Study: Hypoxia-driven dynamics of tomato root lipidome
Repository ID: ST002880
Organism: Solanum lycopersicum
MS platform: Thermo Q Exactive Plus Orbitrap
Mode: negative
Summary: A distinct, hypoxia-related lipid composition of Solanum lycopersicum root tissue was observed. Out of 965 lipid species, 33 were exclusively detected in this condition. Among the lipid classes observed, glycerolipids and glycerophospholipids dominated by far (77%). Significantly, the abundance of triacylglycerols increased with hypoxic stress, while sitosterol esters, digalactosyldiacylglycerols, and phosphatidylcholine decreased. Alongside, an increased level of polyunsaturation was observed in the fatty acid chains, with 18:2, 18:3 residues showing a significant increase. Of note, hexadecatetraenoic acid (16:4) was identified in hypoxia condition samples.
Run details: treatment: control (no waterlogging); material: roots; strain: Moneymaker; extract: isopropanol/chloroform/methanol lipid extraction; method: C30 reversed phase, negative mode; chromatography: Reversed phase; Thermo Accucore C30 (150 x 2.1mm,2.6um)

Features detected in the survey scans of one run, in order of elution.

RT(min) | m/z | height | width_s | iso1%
2.80 | 304.2283 | 3.3e5 | 38 | -
2.80 | 359.1801 | 2.2e5 | 24 | -
2.80 | 367.1847 | 2.1e5 | 14 | -
2.80 | 146.9302 | 1.5e5 | 82 | -
2.80 | 513.2791 | 1.2e5 | 19 | -
2.80 | 561.3290 | 7.6e4 | 21 | -
2.82 | 488.1937 | 8.2e5 | 14 | 33
2.82 | 337.2056 | 7.3e5 | 13 | 24
2.82 | 377.1907 | 4.3e5 | 22 | 24
2.82 | 483.2734 | 3.5e5 | 14 | 34
2.82 | 481.2498 | 3.4e5 | 14 | 40
2.82 | 181.9732 | 2.7e5 | 22 | -
2.82 | 115.9605 | 2.3e5 | 16 | -
2.82 | 464.1360 | 2.1e5 | 13 | -
2.82 | 443.3491 | 2.1e5 | 19 | 36
2.82 | 319.2312 | 2.1e5 | 40 | -
2.82 | 583.2795 | 2.0e5 | 26 | -
2.82 | 390.0203 | 1.8e5 | 16 | -
2.82 | 482.1038 | 1.7e5 | 11 | -
2.82 | 144.9164 | 1.6e5 | 26 | -
2.82 | 547.3003 | 1.5e5 | 24 | -
2.82 | 395.2229 | 1.3e5 | 29 | -
2.82 | 509.2845 | 1.2e5 | 24 | 41
2.82 | 386.9804 | 1.1e5 | 19 | -
2.82 | 437.1476 | 1.1e5 | 14 | -
2.82 | 330.9500 | 9.6e4 | 21 | -
2.82 | 647.0746 | 9.5e4 | 18 | -
2.82 | 369.1568 | 8.7e4 | 21 | -
2.82 | 491.1944 | 8.4e4 | 8 | -
2.82 | 163.8964 | 7.9e4 | 27 | -
2.85 | 162.0246 | 4.9e5 | 22 | -
2.85 | 343.1852 | 3.2e5 | 16 | 27
2.85 | 479.1581 | 2.8e5 | 21 | 41
2.85 | 329.0080 | 2.5e5 | 24 | -
2.85 | 466.1088 | 2.0e5 | 19 | -
2.85 | 562.1662 | 1.7e5 | 19 | -
2.85 | 520.1983 | 1.5e5 | 13 | -
2.85 | 480.2739 | 1.5e5 | 11 | -
2.85 | 379.2280 | 1.1e5 | 14 | -
2.85 | 507.2688 | 1.1e5 | 19 | -
2.85 | 425.2273 | 9.8e4 | 14 | -
2.85 | 191.9188 | 7.8e4 | 18 | -
2.85 | 159.1017 | 7.6e4 | 18 | -
2.85 | 180.0310 | 7.5e4 | 18 | -
2.85 | 225.0336 | 7.4e4 | 13 | -
2.88 | 344.0934 | 7.5e5 | 22 | 20
2.88 | 131.0601 | 7.1e5 | 21 | 12
2.88 | 299.0957 | 4.8e5 | 22 | 12
2.88 | 417.2290 | 4.2e5 | 19 | 24
2.88 | 166.9775 | 3.7e5 | 11 | -
2.88 | 411.2544 | 3.2e5 | 19 | 28
2.88 | 599.1734 | 3.0e5 | 11 | 36
2.88 | 391.2705 | 2.5e5 | 30 | -
2.88 | 491.1681 | 2.0e5 | 24 | 40
2.88 | 165.9704 | 1.9e5 | 11 | -
2.88 | 158.9675 | 1.6e5 | 27 | -
2.88 | 144.9798 | 1.3e5 | 16 | -
2.88 | 533.2490 | 1.2e5 | 10 | -
2.88 | 154.9731 | 1.2e5 | 61 | -
2.88 | 602.1185 | 1.1e5 | 16 | -
2.88 | 158.9108 | 1.0e5 | 21 | -
2.88 | 395.2592 | 1.0e5 | 14 | -
2.88 | 144.8669 | 1.0e5 | 21 | -
2.88 | 116.9682 | 1.0e5 | 83 | -
2.88 | 178.9769 | 9.4e4 | 19 | -
2.88 | 343.8529 | 9.0e4 | 35 | 98
2.88 | 116.8870 | 8.3e4 | 35 | -
2.88 | 159.8929 | 8.0e4 | 69 | -
2.90 | 117.9238 | 3.9e5 | 160 | -
2.90 | 115.9150 | 2.6e5 | 32 | -
2.90 | 337.2174 | 2.4e5 | 16 | 32
2.90 | 409.2267 | 2.3e5 | 18 | -
2.90 | 180.9726 | 2.1e5 | 89 | -
2.90 | 578.3483 | 1.3e5 | 13 | -
2.90 | 327.0652 | 1.3e5 | 24 | -
2.90 | 215.8455 | 1.2e5 | 35 | -
2.90 | 328.0985 | 1.1e5 | 21 | -
2.90 | 629.2678 | 1.1e5 | 19 | -
2.90 | 202.8568 | 9.5e4 | 46 | -
2.93 | 518.1830 | 4.7e5 | 17 | 41
2.93 | 134.9206 | 4.0e5 | 257 | -
2.93 | 147.0553 | 3.2e5 | 14 | -
2.93 | 522.2068 | 1.8e5 | 16 | -
2.93 | 503.2530 | 1.7e5 | 18 | -
2.93 | 381.0851 | 1.7e5 | 21 | -
2.93 | 452.0935 | 1.1e5 | 19 | -
2.93 | 577.3473 | 1.1e5 | 30 | -
2.93 | 442.2616 | 1.0e5 | 22 | -
2.93 | 548.3028 | 1.0e5 | 27 | -
2.93 | 531.2690 | 9.9e4 | 14 | -
2.93 | 540.2978 | 8.1e4 | 18 | -
2.93 | 669.2294 | 8.1e4 | 11 | -
2.93 | 495.9747 | 7.9e4 | 18 | -
2.93 | 147.0520 | 7.6e4 | 13 | -
2.96 | 216.8534 | 4.4e5 | 324 | -
2.96 | 148.9177 | 2.5e5 | 499 | -
2.96 | 666.0602 | 2.5e5 | 13 | -
2.96 | 650.2520 | 2.3e5 | 14 | 63
2.96 | 585.3045 | 2.0e5 | 14 | -
2.96 | 115.8798 | 1.8e5 | 14 | -
2.96 | 194.9292 | 1.8e5 | 24 | -
2.96 | 165.9102 | 1.2e5 | 13 | -
2.96 | 513.2219 | 9.6e4 | 19 | -
2.96 | 647.2738 | 9.4e4 | 14 | -
2.96 | 650.2191 | 8.7e4 | 11 | -
2.96 | 293.0872 | 7.5e4 | 18 | -
2.98 | 394.8873 | 3.5e5 | 14 | -
2.98 | 339.0382 | 3.0e5 | 22 | -
2.98 | 342.8551 | 2.4e5 | 48 | -
2.98 | 165.9723 | 2.3e5 | 21 | -
2.98 | 134.0057 | 2.1e5 | 22 | -
2.98 | 165.9847 | 2.0e5 | 30 | -
2.98 | 396.8848 | 2.0e5 | 14 | -
2.98 | 166.0472 | 1.8e5 | 29 | -
2.98 | 226.9781 | 1.8e5 | 38 | -
2.98 | 541.9802 | 1.8e5 | 24 | 39
2.98 | 699.3812 | 1.7e5 | 16 | -
2.98 | 163.0285 | 1.6e5 | 21 | -
2.98 | 513.0440 | 1.4e5 | 22 | -
2.98 | 116.9314 | 1.2e5 | 80 | -
2.98 | 297.1860 | 1.2e5 | 19 | -
2.98 | 661.2678 | 1.1e5 | 16 | -
2.98 | 160.9901 | 1.1e5 | 56 | -
2.98 | 566.3465 | 1.1e5 | 38 | -
2.98 | 479.2740 | 1.1e5 | 18 | -
2.98 | 527.3283 | 9.5e4 | 16 | -
2.98 | 174.9254 | 9.0e4 | 109 | -
2.98 | 132.9266 | 8.1e4 | 18 | -
2.98 | 381.2009 | 7.7e4 | 35 | -
3.01 | 173.9253 | 7.4e5 | 116 | -
3.01 | 130.9277 | 6.3e5 | 18 | -
3.01 | 235.9259 | 3.7e5 | 166 | -
3.01 | 441.2582 | 3.6e5 | 18 | -
3.01 | 634.2566 | 3.6e5 | 16 | 45
3.01 | 663.2845 | 2.6e5 | 16 | 58
3.01 | 190.9205 | 2.6e5 | 93 | -
3.01 | 390.2863 | 2.1e5 | 19 | 26
3.01 | 507.3051 | 1.6e5 | 13 | -
3.01 | 164.0358 | 1.6e5 | 19 | -
3.01 | 556.9124 | 1.5e5 | 14 | -
3.01 | 408.1212 | 1.4e5 | 19 | -
3.01 | 513.3328 | 1.3e5 | 27 | -
3.01 | 217.8536 | 1.3e5 | 72 | -
3.01 | 491.2744 | 1.2e5 | 18 | -
3.01 | 463.1636 | 1.2e5 | 24 | -
3.01 | 357.0311 | 1.1e5 | 27 | -
3.01 | 595.3214 | 1.1e5 | 24 | -
3.01 | 239.0594 | 1.0e5 | 22 | -
3.01 | 518.2373 | 1.0e5 | 16 | -
3.01 | 633.3739 | 9.1e4 | 19 | -
3.01 | 543.2691 | 8.9e4 | 19 | -
3.01 | 504.2608 | 8.6e4 | 19 | -
3.01 | 680.2082 | 8.3e4 | 11 | -
3.01 | 558.9103 | 7.9e4 | 10 | -
3.04 | 545.2845 | 6.1e5 | 10 | 36
3.04 | 166.9776 | 5.5e5 | 18 | -
3.04 | 591.2901 | 3.2e5 | 10 | 35
3.04 | 461.0033 | 2.9e5 | 13 | 27
3.04 | 165.9708 | 2.4e5 | 26 | -
3.04 | 165.9855 | 2.1e5 | 26 | -
3.04 | 330.0003 | 2.0e5 | 24 | -
3.04 | 613.2679 | 1.9e5 | 16 | 42
3.04 | 539.2948 | 1.7e5 | 19 | -
3.04 | 517.2531 | 1.7e5 | 29 | 34
3.04 | 501.0999 | 1.6e5 | 24 | -
3.04 | 608.1723 | 1.6e5 | 16 | -
3.04 | 257.2123 | 1.3e5 | 46 | -
3.04 | 454.2564 | 1.3e5 | 19 | -
3.04 | 431.2374 | 1.3e5 | 19 | -
3.04 | 638.9944 | 1.3e5 | 8 | -
3.04 | 298.9776 | 1.2e5 | 10 | -
3.04 | 627.2834 | 1.1e5 | 21 | -
3.04 | 261.9142 | 8.6e4 | 24 | -
3.04 | 306.0628 | 7.5e4 | 8 | -
3.06 | 115.9236 | 2.7e5 | 498 | -
3.06 | 115.8782 | 2.2e5 | 11 | -
3.06 | 165.9079 | 1.8e5 | 26 | -
3.06 | 506.1401 | 1.7e5 | 11 | -
3.06 | 322.2139 | 1.7e5 | 19 | -
3.06 | 144.9282 | 1.7e5 | 102 | -
3.06 | 559.1665 | 1.5e5 | 8 | -
3.06 | 144.8649 | 1.4e5 | 35 | -
3.06 | 158.9813 | 1.3e5 | 34 | -
3.06 | 116.9315 | 1.3e5 | 32 | -
3.06 | 129.9351 | 1.3e5 | 27 | -
3.06 | 386.1257 | 1.1e5 | 32 | -
3.06 | 340.8596 | 1.0e5 | 32 | -
3.06 | 550.2272 | 9.8e4 | 16 | -
3.09 | 102.9305 | 2.9e5 | 102 | -
3.09 | 101.9227 | 2.5e5 | 125 | -
3.09 | 445.1778 | 1.9e5 | 30 | 34
3.09 | 187.9259 | 1.6e5 | 18 | -
3.09 | 169.9698 | 8.7e4 | 14 | -
3.12 | 144.9801 | 1.1e5 | 8 | -
3.12 | 807.4023 | 9.8e4 | 13 | -
3.12 | 365.2698 | 9.8e4 | 24 | -
3.12 | 115.9405 | 8.9e4 | 43 | -
3.14 | 453.2532 | 5.7e5 | 22 | -
3.14 | 130.9277 | 5.1e5 | 11 | -
3.14 | 299.2593 | 4.2e5 | 27 | 23
